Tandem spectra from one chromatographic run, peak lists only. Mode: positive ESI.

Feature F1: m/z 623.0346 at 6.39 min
[623.0311, 100], [540.0062, 92], [477.9873, 37], [558.0167, 28], [475.9909, 23], [184.0751, 22],
[455.9861, 22], [393.9716, 21], [413.9763, 15], [415.9731, 14], [541.0098, 13], [331.9533, 13],
[351.9618, 9], [457.9841, 7], [290.9268, 7], [329.9556, 6], [289.9400, 6], [291.9369, 6]

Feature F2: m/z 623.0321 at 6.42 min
[540.0081, 100], [623.0338, 92], [477.9897, 36], [558.0178, 29], [475.9938, 24], [184.0752, 24],
[455.9856, 23], [393.9693, 20], [331.9523, 14], [415.9704, 13], [541.0114, 13], [413.9802, 12],
[351.9568, 10], [289.9475, 8], [457.9853, 8], [290.9311, 5], [311.9477, 5], [125.9941, 5]

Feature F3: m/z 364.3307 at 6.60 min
[364.3301, 100], [126.0689, 10], [139.0750, 7], [336.3347, 4], [294.3136, 4], [140.0831, 2],
[124.0556, 2], [292.2989, 1], [362.3432, 1], [362.3889, 1], [133.1009, 1], [322.3097, 1],
[337.3296, 1], [295.3291, 1], [138.0701, 1], [141.0831, 1], [127.0654, 1], [346.3247, 1]

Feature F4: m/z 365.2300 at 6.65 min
[126.0688, 100], [139.0738, 62], [363.2534, 50], [294.3235, 41], [363.2859, 31], [336.3426, 30],
[294.2901, 24], [105.0719, 18], [140.0863, 17], [336.3165, 15], [362.3690, 14], [184.0773, 13],
[322.2995, 13], [112.0777, 12], [362.3259, 12], [127.0476, 12], [133.1051, 11], [206.8604, 11]

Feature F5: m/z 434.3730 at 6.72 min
[402.3445, 100], [336.3029, 59], [434.3745, 46], [374.3135, 34], [403.3510, 25], [184.0724, 24],
[375.3167, 19], [182.1248, 16], [376.3345, 13], [400.3295, 10], [432.3586, 8], [337.2962, 8],
[350.3190, 8], [400.2564, 8], [183.1249, 7], [121.1017, 7], [178.0684, 7], [155.0486, 6]

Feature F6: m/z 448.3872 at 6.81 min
[416.3591, 100], [448.3895, 63], [417.3665, 31], [196.1465, 16], [446.3720, 15], [184.0731, 15],
[414.3443, 14], [182.1296, 11], [194.1275, 11], [430.3735, 9], [416.2802, 8], [138.0643, 8],
[417.2685, 8], [416.2404, 7], [405.3274, 7], [377.2330, 7], [184.0506, 6], [146.0960, 6]

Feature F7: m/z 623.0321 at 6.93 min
[540.0057, 100], [623.0306, 94], [477.9894, 43], [558.0179, 37], [475.9922, 26], [455.9868, 23],
[413.9767, 21], [393.9661, 20], [415.9700, 13], [541.0098, 13], [331.9550, 13], [351.9590, 9],
[478.9892, 6], [395.9653, 6], [457.9738, 6], [287.9487, 6], [289.9436, 5], [184.0734, 5]

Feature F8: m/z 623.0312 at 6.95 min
[540.0062, 100], [623.0336, 97], [477.9890, 42], [558.0167, 38], [393.9697, 27], [455.9862, 27],
[475.9909, 25], [413.9777, 16], [331.9557, 15], [415.9717, 14], [351.9568, 14], [541.0094, 13],
[457.9845, 8], [289.9404, 8], [287.9455, 8], [353.9561, 8], [333.9464, 7], [478.9867, 7]

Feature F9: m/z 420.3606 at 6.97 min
[420.3603, 100], [184.0775, 7], [362.3075, 3], [209.1220, 3], [251.0660, 3], [418.3386, 3],
[352.2875, 3], [123.0767, 2], [418.3681, 2], [345.2852, 2], [99.0865, 2], [373.2294, 2],
[222.1344, 2], [165.0864, 2], [309.1348, 2], [98.9889, 2], [388.2829, 2], [372.3646, 2]

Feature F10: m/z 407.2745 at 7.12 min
[407.2768, 100], [184.0760, 45], [374.3181, 28], [405.3011, 26], [264.2720, 17], [373.3080, 9],
[262.2489, 8], [313.2597, 8], [376.3262, 8], [154.0959, 8], [331.2994, 7], [149.0114, 7],
[183.0685, 7], [193.1106, 7], [292.1933, 6], [375.3168, 6], [374.2281, 6], [205.1152, 6]

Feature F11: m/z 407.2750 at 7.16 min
[407.2709, 100], [184.0758, 39], [405.2904, 30], [374.3099, 14], [305.2097, 9], [149.0263, 8],
[185.0865, 8], [181.1001, 8], [264.2685, 8], [223.1271, 7], [193.1221, 7], [241.1827, 7],
[349.2160, 6], [181.1313, 6], [97.0673, 6], [275.2506, 6], [270.2452, 6], [349.2516, 6]

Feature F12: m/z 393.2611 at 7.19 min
[393.2560, 100], [184.0789, 14], [391.2799, 7], [225.0479, 6], [165.0482, 5], [334.2014, 5],
[391.2281, 4], [164.1183, 4], [236.2299, 4], [306.2782, 4], [349.2161, 4], [391.3569, 4],
[332.2312, 4], [359.2854, 4], [336.3414, 3], [179.0715, 3], [318.3119, 3], [149.0697, 3]

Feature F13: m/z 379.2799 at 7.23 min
[379.2781, 100], [377.2612, 41], [149.0986, 7], [207.1050, 6], [209.0659, 6], [221.1195, 5],
[357.2173, 5], [337.2053, 5], [185.0383, 4], [133.1211, 4], [124.1161, 4], [336.2950, 4],
[277.1893, 4], [279.1916, 4]

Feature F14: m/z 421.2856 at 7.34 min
[155.0128, 100], [98.9885, 81], [184.0746, 49], [419.3124, 40], [194.0909, 31], [223.1306, 29],
[294.1667, 27], [419.3496, 24], [392.3957, 24], [95.0913, 23], [224.1349, 23], [192.0762, 22],
[139.0565, 20], [110.0640, 19], [217.0961, 19], [208.1024, 19], [125.0179, 19], [236.1013, 19]

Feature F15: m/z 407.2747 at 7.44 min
[407.2787, 100], [184.0782, 27], [120.0826, 21], [405.2976, 21], [264.2621, 14], [262.2461, 7],
[121.0897, 6], [177.1321, 4], [205.1249, 4], [405.2171, 4], [184.0112, 3], [185.0817, 3],
[317.2455, 3], [148.0868, 3], [145.1008, 3], [347.2506, 3], [157.1112, 3], [361.2629, 3]

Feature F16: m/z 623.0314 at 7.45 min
[540.0049, 100], [623.0314, 92], [477.9896, 33], [558.0169, 28], [393.9683, 22], [475.9923, 20],
[455.9825, 20], [415.9723, 16], [413.9793, 15], [331.9501, 13], [541.0057, 11], [289.9331, 8],
[351.9629, 8], [457.9890, 8], [353.9538, 6], [373.9629, 6], [391.9755, 6], [329.9530, 6]

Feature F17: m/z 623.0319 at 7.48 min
[540.0030, 100], [623.0338, 93], [477.9891, 46], [558.0159, 33], [475.9950, 28], [393.9706, 26],
[455.9832, 18], [413.9788, 17], [331.9539, 15], [415.9744, 14], [541.0087, 13], [351.9579, 10],
[289.9464, 9], [457.9874, 8], [352.9469, 7], [353.9512, 7], [290.9236, 6], [539.9005, 6]

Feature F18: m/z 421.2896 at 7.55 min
[421.2852, 100], [419.3047, 31], [184.0792, 16], [335.2665, 11], [98.9860, 11], [333.2281, 8],
[375.2868, 8], [221.1185, 8], [249.1498, 7], [147.1265, 6], [379.2227, 6], [123.0783, 6],
[220.1365, 6], [221.0566, 6], [108.0523, 6], [231.2115, 5], [377.2689, 5], [363.2538, 5]

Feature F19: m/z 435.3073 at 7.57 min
[435.3037, 100], [433.3226, 16], [377.2540, 10], [165.0531, 7], [123.1202, 7], [207.1038, 6],
[193.0757, 6], [377.2097, 6], [404.2523, 5], [335.3011, 5], [351.2695, 5], [126.0924, 5],
[402.2544, 5], [402.3541, 5], [433.1098, 5], [347.2585, 4], [159.1158, 4], [109.0833, 4]

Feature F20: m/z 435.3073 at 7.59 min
[435.3086, 100], [433.3274, 22], [377.2408, 8], [184.0755, 8], [433.2832, 7], [404.2391, 6],
[149.0198, 5], [345.2738, 5], [193.0188, 5], [389.3045, 5], [267.1589, 4], [375.3076, 4],
[293.2088, 4], [204.0513, 4], [163.0718, 4], [396.2566, 4], [433.2195, 4], [353.2913, 4]

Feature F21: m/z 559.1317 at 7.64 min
[559.1343, 100], [184.0657, 6], [301.0483, 5], [265.2754, 5], [95.0856, 5], [225.0634, 4],
[223.1028, 4], [282.2740, 4], [530.3268, 4], [300.9984, 4], [557.2713, 4], [252.2677, 4],
[227.0247, 4], [255.1075, 4], [266.2812, 4], [357.0721, 4], [173.0331, 4], [185.0793, 4]

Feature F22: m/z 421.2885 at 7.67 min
[421.2866, 100], [419.3398, 10], [419.3111, 8], [419.2507, 5], [184.0764, 5], [161.1016, 4],
[360.3410, 4], [209.1194, 3], [335.2529, 3], [311.2664, 3], [347.2657, 3], [332.2972, 3],
[388.1340, 3], [174.1411, 3], [158.1082, 3], [245.1934, 3], [388.2828, 3], [184.9921, 3]

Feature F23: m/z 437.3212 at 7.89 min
[435.3053, 100], [437.3229, 49], [184.0773, 7], [343.2953, 7], [109.1049, 6], [269.2451, 6],
[319.2770, 6], [181.0845, 5], [137.1412, 5], [165.0541, 5], [104.0507, 5], [123.1234, 5]

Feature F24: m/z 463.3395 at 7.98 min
[463.3390, 100], [461.3495, 27], [432.2695, 10], [404.2812, 9], [361.2729, 8], [461.2989, 8],
[153.0893, 7], [433.2742, 7], [152.0483, 7], [329.2460, 7], [404.3238, 6], [193.0849, 6],
[430.3452, 6], [357.3159, 5], [391.2887, 4], [405.2843, 4], [172.0167, 4], [219.0837, 4]

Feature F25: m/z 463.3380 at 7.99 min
[463.3377, 100], [461.3586, 25], [430.2858, 7], [361.2706, 6], [432.2724, 6], [165.0607, 6],
[105.0688, 6], [193.1194, 5], [261.1772, 5], [107.0920, 5], [460.3407, 5], [237.1117, 5],
[423.3155, 4], [424.2760, 4], [362.2747, 4], [430.2462, 4], [193.0903, 4], [209.7519, 4]

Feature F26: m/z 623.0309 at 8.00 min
[623.0315, 100], [540.0059, 82], [558.0153, 34], [477.9869, 33], [393.9745, 22], [475.9959, 20],
[455.9833, 20], [415.9737, 12], [331.9534, 12], [413.9728, 12], [541.0117, 11], [289.9445, 10],
[457.9861, 10], [351.9626, 8], [478.9766, 8], [290.9281, 6], [329.9527, 5], [353.9587, 5]

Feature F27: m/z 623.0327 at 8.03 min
[540.0057, 100], [623.0317, 90], [477.9875, 41], [558.0137, 38], [393.9703, 27], [475.9880, 21],
[455.9809, 18], [415.9746, 13], [541.0067, 13], [331.9476, 12], [351.9628, 10], [413.9781, 9],
[457.9834, 8], [287.9465, 7], [395.9633, 6], [289.9450, 5], [311.9430, 5], [559.0235, 5]

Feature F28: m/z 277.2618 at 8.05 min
[277.2638, 100], [95.0651, 16], [107.0639, 5], [155.0826, 4], [108.0730, 4], [249.2377, 3],
[96.0648, 3], [121.0820, 3], [192.0920, 2], [191.0859, 2], [233.1385, 2], [178.0772, 2],
[205.1061, 2], [122.0872, 2], [206.1053, 2], [234.2355, 2], [220.1984, 2], [138.0847, 2]

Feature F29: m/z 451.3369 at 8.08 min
[451.3432, 100], [449.3258, 22], [253.1218, 22], [264.2661, 13], [109.1038, 7], [240.1100, 6],
[448.3210, 4], [378.2899, 4], [389.3262, 4], [449.2562, 4], [159.0934, 4], [335.2555, 4],
[449.2107, 3], [177.0163, 3], [418.3384, 3], [105.0767, 3], [121.0684, 3], [264.2327, 3]

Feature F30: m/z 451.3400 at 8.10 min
[451.3449, 100], [449.3198, 41], [264.2690, 18], [253.1145, 15], [377.3004, 6], [238.0945, 5],
[449.2083, 5], [159.0998, 5], [254.1149, 5], [226.1249, 5], [238.0555, 5], [265.2673, 4],
[109.1090, 4], [147.0815, 4], [422.3340, 4], [171.1067, 4], [173.1089, 4], [136.0672, 3]

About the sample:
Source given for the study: animalia
MS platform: maXis
Preparation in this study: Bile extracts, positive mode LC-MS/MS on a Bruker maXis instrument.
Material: bile
Method: positive mode LC-MS/MS, maXis
Dataset: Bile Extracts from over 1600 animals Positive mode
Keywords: Bile Acids, Animals, Bile Salts
